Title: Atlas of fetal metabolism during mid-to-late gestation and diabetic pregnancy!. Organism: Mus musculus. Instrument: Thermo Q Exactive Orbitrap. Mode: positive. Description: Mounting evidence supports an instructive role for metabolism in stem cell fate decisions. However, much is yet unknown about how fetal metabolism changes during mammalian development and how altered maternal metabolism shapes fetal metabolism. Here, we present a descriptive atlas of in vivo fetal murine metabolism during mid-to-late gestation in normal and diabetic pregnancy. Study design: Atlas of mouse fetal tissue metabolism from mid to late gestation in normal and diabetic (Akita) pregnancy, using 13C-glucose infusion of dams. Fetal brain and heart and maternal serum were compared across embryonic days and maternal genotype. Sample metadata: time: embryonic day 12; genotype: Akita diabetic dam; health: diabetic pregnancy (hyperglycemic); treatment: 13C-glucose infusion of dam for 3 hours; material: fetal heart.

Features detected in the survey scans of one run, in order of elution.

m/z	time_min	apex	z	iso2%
397.1017	10.47	4.5e4	-	-
248.0759	10.47	4.4e4	-	-
249.0711	10.47	2.6e4	-	-
148.0966	10.47	1.8e4	-	-
168.9895	10.47	1.7e4	-	-
290.0718	10.47	1.7e4	-	-
292.9415	10.47	1.5e4	-	-
333.9677	10.47	1.2e4	-	-
447.0374	10.47	1.1e4	-	-
222.0968	10.47	8.5e3	-	-
190.9716	10.47	8.4e3	-	-
419.0834	10.47	7.2e3	-	-
137.9831	10.53	1.2e5	-	-
104.0785	10.53	1.1e5	-	-
104.1038	10.53	9.8e4	-	-
257.9320	10.53	8.7e4	-	-
104.1364	10.53	5.1e4	-	-
212.0145	10.53	3.9e4	-	-
274.0316	10.53	2.7e4	-	-
240.9053	10.53	2.6e4	-	-
158.9123	10.53	2.2e4	-	-
372.9253	10.53	2.1e4	-	-
235.9502	10.53	2.0e4	-	-
451.9918	10.53	1.5e4	-	-
382.8360	10.53	1.5e4	-	-
278.8612	10.53	1.4e4	-	-
377.8810	10.53	1.4e4	-	-
218.9746	10.53	1.4e4	-	-
276.9640	10.53	1.2e4	-	-
179.0100	10.53	1.1e4	-	-
338.9232	10.53	1.0e4	-	-
176.9614	10.53	7.7e3	-	-
218.1020	10.53	6.8e3	-	-
142.9384	10.59	1.8e5	-	-
104.1186	10.59	1.3e5	1	16
104.0951	10.59	1.2e5	-	-
262.8874	10.59	7.7e4	-	-
354.0254	10.59	4.9e4	-	-
117.1024	10.59	4.7e4	-	-
260.0009	10.59	3.1e4	-	-
